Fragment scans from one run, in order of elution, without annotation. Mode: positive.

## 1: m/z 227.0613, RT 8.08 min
84.9595:52 90.9766:100 130.9072:14 134.9600:11 158.9648:13 182.9905:19 203.9378:21 209.1142:11 212.9635:19 213.0069:13

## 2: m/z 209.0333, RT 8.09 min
84.9596:100 98.9862:6 102.9700:15 144.9907:13 163.0008:34 177.0079:4

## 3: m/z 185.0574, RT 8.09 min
84.9596:11 88.9525:100 104.9481:9 106.9634:30 107.0854:5 120.9789:8 121.1008:5 124.9739:7 138.9893:12 152.9686:11

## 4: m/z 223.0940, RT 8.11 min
84.9595:13 145.9668:7 149.0216:3 149.9599:5 162.9956:5 163.0281:4 163.9773:7 177.9638:11 195.9754:3 223.0923:100

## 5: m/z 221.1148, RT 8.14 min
84.9593:20 90.9765:62 106.0859:15 174.9944:5 175.0275:7 180.0357:6 188.9689:4 190.0350:3 207.0145:7 221.1151:100

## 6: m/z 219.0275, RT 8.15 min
84.9598:6 156.9914:4 175.0011:15 187.0003:17 190.9945:18 205.0114:100

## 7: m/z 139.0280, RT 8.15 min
74.0964:100 84.9597:31 88.9524:47 90.9524:8 96.0786:7 102.9705:7 106.9625:9 111.0231:19 114.0892:19 125.0388:25

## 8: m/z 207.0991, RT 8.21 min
84.9596:10 98.9595:6 146.9677:6 160.9610:6 164.9776:5 165.0078:5 166.0358:26 178.9561:8 192.9730:7 207.1024:100

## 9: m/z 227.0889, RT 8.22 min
84.9598:14 90.9766:26 134.9582:3 158.9636:4 182.9887:5 186.9341:4 195.0975:5 203.9378:6 212.9637:3 227.0872:100

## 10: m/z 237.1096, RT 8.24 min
123.0415:70 174.9533:10 190.9947:11 192.9637:31 204.9632:15 205.0102:6 206.9801:11 208.9594:9 222.9744:47 237.1078:100

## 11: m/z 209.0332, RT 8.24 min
84.9596:100 98.9866:6 102.9702:15 116.9990:4 144.9906:13 162.9993:33 177.0109:5 177.0882:12 181.0077:4

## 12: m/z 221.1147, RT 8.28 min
84.9597:32 90.9765:100 106.0860:25 174.9972:5 175.0292:8 189.0435:7 192.9946:7 206.9295:5 207.0147:20 221.1148:98

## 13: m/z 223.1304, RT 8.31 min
84.9598:14 145.9674:6 149.9618:5 162.9959:4 163.0286:5 163.9767:8 177.9657:13 191.0237:5 191.1040:57 223.1321:100

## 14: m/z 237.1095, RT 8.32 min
123.0417:17 174.9537:24 190.9945:24 192.9642:74 204.9629:36 205.0098:15 206.9795:24 208.9602:18 222.9744:100 237.1071:75

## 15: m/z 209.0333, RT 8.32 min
84.9596:100 98.9865:6 102.9701:15 116.9989:4 144.9904:12 162.9989:31 177.0100:5 177.0884:23

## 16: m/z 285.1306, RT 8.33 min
84.9597:58 123.0419:7 155.0015:15 173.0122:21 225.0816:14 242.9304:10 253.0745:100 256.8810:8 271.0851:59 285.1314:42

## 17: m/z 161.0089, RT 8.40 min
96.9375:22 114.9486:17 115.0144:100 127.0345:46 129.0302:96 132.9581:26 133.0247:21 146.9728:16 146.9927:30 159.0131:42

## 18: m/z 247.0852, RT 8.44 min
84.9596:44 158.9268:31 176.9376:18 182.9017:16 184.9125:19 191.0588:15 200.9457:18 204.9339:25 232.9262:77 247.0832:100

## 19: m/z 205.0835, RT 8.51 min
145.9665:7 158.9640:3 163.0319:11 163.9762:4 164.0400:34 165.0463:4 177.9566:10 190.9960:21 191.9707:9 205.0799:100

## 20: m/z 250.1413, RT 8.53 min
98.9840:14 188.9693:33 192.9630:11 205.0134:10 205.9832:15 206.9800:76 218.9798:30 235.9966:9 236.9914:57 250.1425:100

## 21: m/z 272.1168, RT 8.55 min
202.9114:9 230.9058:5 240.0902:29 257.9054:6 258.1009:100 258.8977:11 272.1145:8

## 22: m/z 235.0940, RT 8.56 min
84.9588:5 119.0006:6 145.0162:5 163.0275:19 165.0461:9 189.0426:16 190.9692:7 207.0539:45 220.9803:10 235.0916:100

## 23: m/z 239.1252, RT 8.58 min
84.9598:6 89.0593:3 123.0422:3 125.0218:6 165.0884:49 194.9630:9 206.9640:4 207.1007:5 224.9724:16 239.1276:100

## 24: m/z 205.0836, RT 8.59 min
84.9597:12 96.9624:11 145.9666:22 158.9635:12 163.0325:18 163.9771:20 164.0401:100 177.9565:41 190.9958:77 191.9708:35

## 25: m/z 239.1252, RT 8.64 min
84.9599:9 90.9769:5 125.0209:5 165.0886:43 194.9620:9 199.9256:5 207.0988:6 208.1305:97 224.9702:18 239.1287:100

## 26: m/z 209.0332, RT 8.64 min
84.9597:100 98.9867:6 102.9703:14 144.9905:12 162.9983:30 177.0093:5

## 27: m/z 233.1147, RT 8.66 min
84.9600:5 109.0047:10 171.0005:8 172.9489:6 175.0015:9 189.0169:15 201.0180:9 205.0103:23 219.0280:55 233.1142:100

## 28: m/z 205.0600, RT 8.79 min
84.9599:17 96.9622:16 145.9665:29 158.9638:21 159.0133:16 163.9768:27 164.0400:77 177.9565:54 190.9958:100 191.9707:47

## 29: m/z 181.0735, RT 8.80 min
84.9596:12 86.9555:12 86.9646:6 98.9841:100 104.9632:14 122.9736:5 127.0154:54 132.9579:5 150.9687:9 155.0466:22

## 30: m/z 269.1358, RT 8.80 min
84.9597:4 206.9825:5 223.0128:35 224.9908:10 237.0282:7 240.9081:6 241.0233:30 251.0078:16 255.0378:5 269.1371:100

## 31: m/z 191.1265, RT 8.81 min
90.9476:43 103.9391:64 132.9589:100 147.0168:59 147.9655:99 150.9676:56 159.0129:52 160.9626:50 165.9759:53 178.9676:66

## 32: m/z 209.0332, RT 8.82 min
84.9596:100 98.9867:6 102.9700:16 120.9805:4 144.9903:11 162.9988:32 177.0084:5

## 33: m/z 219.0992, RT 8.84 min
84.9593:1 156.9914:2 165.0477:13 172.9848:2 175.0019:5 177.0475:3 187.0009:7 190.9941:5 205.0115:32 219.0960:100

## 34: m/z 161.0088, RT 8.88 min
96.9376:20 115.0146:100 127.0346:41 129.0304:86 132.9584:21 133.0256:20 133.0646:24 146.9734:19 146.9936:20 159.0134:33

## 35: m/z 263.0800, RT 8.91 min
84.9597:100 174.8993:15 192.9105:15 203.0596:29 216.9516:25 231.0948:57 234.9619:21 248.9690:19 249.0643:33 249.1067:20

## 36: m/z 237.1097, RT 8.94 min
174.9543:17 177.0889:28 190.9947:27 192.9639:67 204.9632:32 205.0101:18 206.9799:25 208.9604:21 222.9736:98 237.1063:100

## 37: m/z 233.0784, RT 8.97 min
84.9589:12 171.0049:8 172.9483:8 175.0008:22 186.9981:11 189.0167:34 201.0170:15 205.0093:47 205.0716:10 219.0275:100

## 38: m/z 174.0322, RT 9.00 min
98.9594:15 114.9640:7 116.9663:7 117.9660:9 131.9822:10 132.0810:9 145.9977:7 159.0150:11 160.0140:100 161.0102:39

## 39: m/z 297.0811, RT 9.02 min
130.9820:8 227.0384:9 233.0276:6 247.0440:7 251.0868:12 265.0548:78 266.0554:5 283.0650:100 284.0663:5 297.0770:10

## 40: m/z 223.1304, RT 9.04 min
84.9600:18 145.9667:13 149.9624:8 162.9952:7 163.0292:6 163.9765:16 177.9648:22 191.0244:7 191.1039:100 223.1323:92

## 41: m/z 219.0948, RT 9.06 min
55.0543:4 84.9599:6 165.0480:100 175.0011:15 178.0562:5 179.0489:7 187.0001:13 190.9945:17 205.0115:95 219.0957:78

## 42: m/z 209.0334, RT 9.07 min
73.0647:4 84.9596:100 98.9863:5 102.9702:16 120.9808:4 144.9900:10 162.9983:29 177.0085:4

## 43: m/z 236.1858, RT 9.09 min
174.9532:20 190.9962:24 192.9644:68 204.9647:33 205.0115:18 206.9811:21 208.9597:21 218.9800:14 221.9786:17 222.9742:100

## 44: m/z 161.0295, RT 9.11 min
96.9375:23 113.0189:16 115.0145:100 127.0345:44 129.0302:91 132.9582:24 133.0251:18 146.9729:16 146.9928:21 159.0133:30

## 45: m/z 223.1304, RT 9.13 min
84.9598:21 105.9352:7 145.9678:13 162.9985:7 163.0298:8 163.9764:16 177.9644:19 191.0266:10 191.1041:79 223.1328:100

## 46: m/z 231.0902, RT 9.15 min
56.9649:21 84.9596:75 147.0320:19 187.0212:27 198.9844:57 199.0228:30 203.0167:44 203.0957:18 217.0330:100 221.1050:26

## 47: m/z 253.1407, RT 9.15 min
84.9595:80 98.9840:68 165.0887:100 206.9280:56 208.9775:59 220.9769:34 221.1178:48 224.9366:56 225.0787:56 238.9408:65

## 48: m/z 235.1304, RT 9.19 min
84.9599:3 100.9912:3 119.0026:3 145.0185:3 163.0271:8 179.1087:2 189.0432:8 207.0539:23 220.9851:2 235.1327:100

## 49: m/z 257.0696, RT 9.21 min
84.9597:28 200.9188:15 210.9509:25 211.0625:15 216.9145:17 229.0743:89 242.9287:100 243.0495:18 244.0501:22 247.0843:27

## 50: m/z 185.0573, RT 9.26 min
84.9598:6 88.9525:100 104.9481:9 106.9634:28 120.9788:9 124.9738:6 138.9895:12 152.9686:9

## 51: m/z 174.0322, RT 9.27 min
98.9594:16 114.9639:7 117.9660:8 131.9819:10 132.0809:9 145.9977:7 159.0149:12 160.0140:100 161.0101:39 174.0315:6

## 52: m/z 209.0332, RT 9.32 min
84.9595:100 98.9864:6 102.9700:14 120.9804:4 144.9902:11 162.9975:29 177.0082:4 181.0051:4

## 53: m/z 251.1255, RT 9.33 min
98.9848:20 188.9688:36 192.9629:16 193.0637:13 195.0604:16 205.0114:23 206.9798:100 218.9813:37 236.9908:69 251.1245:90

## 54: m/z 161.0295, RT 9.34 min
96.9376:22 113.0189:16 115.0145:100 127.0346:43 129.0302:93 132.9585:23 133.0251:22 146.9736:16 146.9937:18 159.0133:29

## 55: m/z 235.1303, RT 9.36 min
84.9595:7 100.9908:9 119.0015:9 145.0178:9 163.0273:25 189.0425:23 207.0540:68 220.9831:8 221.9783:6 235.1306:100

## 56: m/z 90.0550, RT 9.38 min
72.0807:100 90.0550:16

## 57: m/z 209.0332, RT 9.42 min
84.9596:100 98.9867:7 102.9701:14 144.9905:11 162.9983:28 177.0079:5

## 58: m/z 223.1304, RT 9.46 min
84.9594:21 145.9671:19 149.9621:9 163.0293:10 163.9772:19 177.9633:23 177.9954:11 191.0237:9 191.1042:36 223.1325:100

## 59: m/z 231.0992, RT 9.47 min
84.9598:30 184.9696:16 185.0060:18 187.0215:22 198.9852:52 199.0233:29 199.1077:14 203.0175:50 217.0336:100 217.9546:12

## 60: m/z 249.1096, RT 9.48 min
84.9594:53 165.0479:50 203.0228:44 204.9829:75 205.9848:43 216.9892:32 220.9060:100 221.0323:32 234.9559:43 235.0012:37

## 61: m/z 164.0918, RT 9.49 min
72.9371:23 88.9683:23 90.9476:29 99.9350:26 104.9633:100 117.9458:33 119.0189:48 122.9739:25 132.9582:25 150.9687:28

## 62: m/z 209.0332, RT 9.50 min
84.9595:100 98.9866:6 102.9700:16 144.9901:10 162.9994:30 177.0087:5 181.0057:4

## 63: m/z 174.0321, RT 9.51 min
98.9594:16 114.9638:7 117.9662:7 131.9827:11 132.0809:8 145.9976:7 159.0148:12 160.0139:100 161.0102:39 174.0318:7

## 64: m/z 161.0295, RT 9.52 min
96.9373:21 114.9482:14 115.0144:100 127.0344:43 129.0302:90 132.9578:20 133.0249:20 146.9737:15 146.9935:15 159.0130:25

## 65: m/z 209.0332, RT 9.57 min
84.9596:100 98.9865:5 102.9701:16 120.9809:4 144.9905:11 162.9984:30 177.0096:5 181.0065:4

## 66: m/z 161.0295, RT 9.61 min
96.9375:21 113.0187:14 115.0145:100 127.0346:43 129.0302:91 132.9581:23 133.0246:18 146.9733:17 146.9931:14 159.0130:25

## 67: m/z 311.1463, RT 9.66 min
52.0049:11 84.9592:24 123.0422:100 137.0573:28 165.0504:14 208.8816:13 232.9289:20 237.1114:67 238.1084:12 264.8721:28

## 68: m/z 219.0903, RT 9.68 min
84.9600:5 175.0012:15 187.0001:13 190.9949:15 191.0575:14 203.1446:5 205.0113:100 206.0105:4 209.0704:5

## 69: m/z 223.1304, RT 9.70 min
84.9598:37 145.9664:30 149.9613:15 163.0278:22 163.9771:39 177.9632:39 177.9939:18 191.0242:18 191.1051:38 223.1332:100

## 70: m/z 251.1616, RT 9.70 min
98.9840:19 188.9694:40 191.0594:15 192.9637:13 205.0116:19 206.9800:100 207.9798:9 218.9809:35 220.9957:9 236.9907:70

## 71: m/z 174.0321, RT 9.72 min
98.9594:18 114.9643:7 116.9661:6 117.9663:7 131.9814:10 132.0811:9 145.9982:7 159.0150:12 160.0140:100 161.0102:41

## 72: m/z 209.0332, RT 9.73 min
84.9596:100 98.9865:7 102.9701:11 144.9900:15 162.9976:23

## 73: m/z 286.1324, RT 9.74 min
254.1059:32 272.1165:100 273.1196:6 286.1319:9

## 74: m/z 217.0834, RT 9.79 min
80.9477:10 97.1005:11 125.0955:21 173.0056:16 185.0057:31 189.0013:23 199.1513:20 202.9635:23 203.0166:100 203.1280:21

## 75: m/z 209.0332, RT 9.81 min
84.9596:100 98.9866:6 102.9701:15 144.9902:11 162.9982:28 177.0093:5 181.0058:4

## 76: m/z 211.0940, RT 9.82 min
84.9596:21 123.0425:12 132.9037:11 150.9679:15 151.1132:13 153.0538:36 181.0495:35 193.1225:13 196.9970:16 211.0921:100

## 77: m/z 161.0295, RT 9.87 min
96.9376:21 113.0188:15 114.9485:14 115.0145:100 127.0343:41 129.0301:94 132.9582:21 133.0248:20 146.9739:17 159.0132:21

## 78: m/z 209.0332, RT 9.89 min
84.9595:100 98.9864:6 102.9700:14 144.9904:11 162.9977:27 177.0092:4

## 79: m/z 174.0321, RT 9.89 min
98.9594:18 114.9643:8 117.9660:8 131.9816:11 132.0808:10 145.9980:8 159.0148:12 160.0140:100 161.0102:38 174.0315:8

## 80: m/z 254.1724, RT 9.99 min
84.9601:13 90.9773:8 98.9839:6 171.0642:8 198.1299:5 221.9789:5 222.1456:100 226.9253:6 227.1290:29 240.9369:34

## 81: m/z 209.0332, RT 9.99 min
84.9596:100 98.9865:6 102.9701:15 144.9902:10 162.9989:31 177.0096:6

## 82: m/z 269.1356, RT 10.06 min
84.9592:13 123.0416:7 195.0993:8 197.0784:6 210.8979:7 222.9002:11 222.9739:12 237.1478:7 240.9103:19 269.1357:100

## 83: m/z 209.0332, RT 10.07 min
84.9597:100 98.9865:5 102.9702:15 144.9903:10 162.9980:27 177.0088:5

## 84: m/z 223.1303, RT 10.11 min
84.9595:36 145.9665:41 149.9626:13 163.0290:16 163.9766:36 177.9632:38 177.9945:20 191.0235:17 191.1035:33 223.1324:100

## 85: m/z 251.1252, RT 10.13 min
98.9844:28 188.9690:36 192.9639:17 205.0087:25 206.9796:100 218.9802:37 219.0455:17 220.9922:12 236.9905:73 251.1212:95

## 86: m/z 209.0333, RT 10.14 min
84.9597:100 98.9867:5 102.9702:17 120.9807:4 144.9901:10 162.9975:29 177.0087:5

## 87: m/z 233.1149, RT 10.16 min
60.0806:7 84.9593:11 171.0051:8 172.9539:6 175.0013:16 187.0005:10 189.0169:31 201.0146:15 205.0100:46 219.0276:100

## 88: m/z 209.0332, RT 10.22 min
84.9596:100 98.9864:5 102.9701:15 120.9808:4 144.9901:9 162.9976:28 177.0084:5

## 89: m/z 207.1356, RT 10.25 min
84.9596:34 98.9593:43 142.9496:28 146.9671:22 160.9609:48 164.9774:22 165.0068:11 178.9569:39 192.9694:36 207.1367:100

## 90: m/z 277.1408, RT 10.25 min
84.9598:1 123.0418:7 165.0509:2 189.0467:1 202.0549:1 203.0635:13 235.0354:12 245.0775:2 263.0653:1 277.1411:100

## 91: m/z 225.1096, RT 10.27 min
84.9597:14 132.9036:18 132.9584:10 150.9691:6 160.9536:8 164.9768:7 178.9654:13 193.1267:8 210.9497:15 225.1078:100

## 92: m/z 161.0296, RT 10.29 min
96.9376:18 113.0187:15 114.9485:13 115.0146:100 127.0346:43 129.0302:94 132.9586:22 133.0250:19 146.9715:18 159.0135:16

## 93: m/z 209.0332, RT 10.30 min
84.9597:100 98.9868:4 102.9702:15 144.9898:8 162.9962:26 177.0081:4

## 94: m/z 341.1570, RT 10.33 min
121.0623:57 123.0419:100 137.0572:72 154.1232:36 155.0325:21 171.1499:22 177.0485:18 196.0700:25 211.0942:49 341.1537:63

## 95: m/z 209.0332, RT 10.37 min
84.9596:100 98.9865:5 102.9702:16 144.9902:10 162.9980:30 177.0084:5 181.0059:4

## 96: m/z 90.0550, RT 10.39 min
72.0808:100 90.0552:22

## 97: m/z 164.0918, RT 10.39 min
72.9371:22 88.9684:34 90.9477:26 99.9351:34 104.9634:100 117.9458:38 119.0189:54 122.9739:20 132.9583:27 150.9689:24

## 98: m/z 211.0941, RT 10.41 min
80.9475:15 84.9591:20 132.9577:13 150.9688:19 153.0538:26 179.1048:26 180.1350:13 181.0490:23 196.9977:19 211.0909:100

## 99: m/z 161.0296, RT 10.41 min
96.9377:19 113.0188:15 114.9482:14 115.0145:100 127.0346:42 129.0302:94 132.9585:22 133.0249:21 146.9710:16 159.0131:16

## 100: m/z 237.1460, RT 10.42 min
84.9592:20 174.9522:21 179.1068:20 190.9959:35 192.9638:64 204.9647:35 205.0120:26 208.9604:38 222.9744:100 237.1496:87

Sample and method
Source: Mus musculus
Instrument: Q Exactive HF
Material: pancreatic islets
Data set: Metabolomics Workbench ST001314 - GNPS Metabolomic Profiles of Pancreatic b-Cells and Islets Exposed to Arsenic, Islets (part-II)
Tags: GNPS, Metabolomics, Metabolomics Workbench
